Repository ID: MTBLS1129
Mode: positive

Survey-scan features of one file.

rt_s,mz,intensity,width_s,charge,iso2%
249,594.205,1.4e5,2,3,-
249,601.540,1.2e5,2,3,-
249,602.535,1.2e5,2,-,-
249,593.717,1.2e5,3,3,-
249,718.442,1.0e5,2,-,-
249,717.452,8.9e4,2,-,-
249,718.644,8.7e4,2,-,-
249,602.366,7.8e4,1,3,-
249,717.652,7.8e4,2,-,-
249,600.717,7.5e4,2,3,-
249,718.244,5.9e4,2,-,-
249,598.694,5.9e4,2,3,-
249,598.048,5.5e4,2,-,-
249,603.195,5.4e4,2,2,-
249,603.363,5.3e4,2,3,-
249,881.542,5.2e4,3,-,-
249,719.436,5.2e4,2,-,-
249,892.558,5.1e4,2,-,-
249,609.050,1.9e5,2,-,-
249,608.216,1.1e5,2,3,-
249,609.871,1.0e5,3,3,-
249,608.880,1.0e5,2,3,-
249,609.707,9.0e4,3,3,-
249,727.249,8.6e4,2,-,-
249,608.053,8.1e4,2,3,-
249,726.455,7.7e4,2,-,-
249,609.382,7.7e4,2,-,-
249,727.446,7.4e4,2,-,-
249,601.219,7.2e4,2,-,-
249,726.254,7.0e4,2,-,-
249,606.205,6.4e4,3,-,-
249,610.697,6.4e4,2,1,-
249,609.555,6.4e4,2,-,-
249,728.242,5.6e4,3,-,-
249,727.047,5.4e4,2,1,-
249,903.309,5.0e4,2,2,-
249,616.383,1.3e5,2,3,-
249,617.210,1.1e5,2,3,-
249,615.563,1.0e5,2,2,-
249,736.259,7.6e4,2,-,-
249,735.060,6.7e4,2,-,-
249,735.264,6.3e4,2,-,-
249,613.705,6.2e4,2,-,-
249,728.441,5.6e4,2,-,-
249,737.048,5.6e4,2,-,-
249,615.891,5.0e4,2,-,-
250,623.724,1.6e5,2,3,-
250,623.886,1.2e5,2,2,-
250,631.067,1.0e5,3,2,-
250,616.216,1.0e5,3,3,-
250,623.065,1.0e5,2,2,-
250,624.716,1.0e5,3,-,-
250,615.725,8.7e4,2,3,-
250,736.057,7.3e4,3,-,-
250,745.057,6.7e4,2,1,-
250,622.892,6.7e4,2,3,-
250,744.070,5.9e4,2,-,-
250,613.542,5.8e4,2,-,-
250,743.873,5.3e4,3,-,-
250,630.234,9.2e4,2,3,-
250,631.889,7.8e4,2,3,-
250,744.857,7.3e4,2,-,-
250,630.887,6.9e4,3,3,-
250,753.663,6.0e4,3,1,-
250,630.070,5.8e4,2,3,-
250,628.212,5.4e4,3,1,-
250,753.864,5.3e4,2,-,-
250,638.397,1.1e5,2,3,-
250,638.563,1.1e5,2,2,-
250,637.570,9.5e4,2,2,-
250,639.225,7.6e4,2,2,-
250,630.892,6.8e4,3,2,-
250,639.390,6.3e4,2,-,-
250,631.716,5.7e4,2,3,-
250,762.669,5.4e4,2,-,-
250,632.712,5.1e4,2,-,-
251,637.736,8.2e4,2,2,-
251,645.902,8.0e4,2,-,-
251,645.074,7.2e4,2,2,-
251,644.907,5.5e4,2,3,-
251,653.081,8.4e4,2,-,-
251,652.244,5.7e4,2,3,-
251,661.235,5.6e4,2,-,-
251,568.782,5.5e4,2,1,-
252,660.412,5.9e4,2,3,-
252,667.749,5.5e4,2,3,-
253,201.047,1.8e5,2,1,29
253,165.070,6.9e4,2,-,-
256,246.244,1.5e5,2,1,-
257,435.167,1.7e5,3,1,47
257,187.127,1.2e5,2,1,4
259,261.110,5.4e4,3,1,-
264,261.110,1.6e5,3,1,-
271,214.920,9.5e5,1,1,-
271,84.960,8.4e5,1,-,-
280,158.154,1.3e5,3,1,-
294,274.273,4.5e5,3,1,1
297,290.270,1.0e5,2,1,2
301,214.920,9.6e5,1,-,-
301,84.960,8.2e5,1,-,-
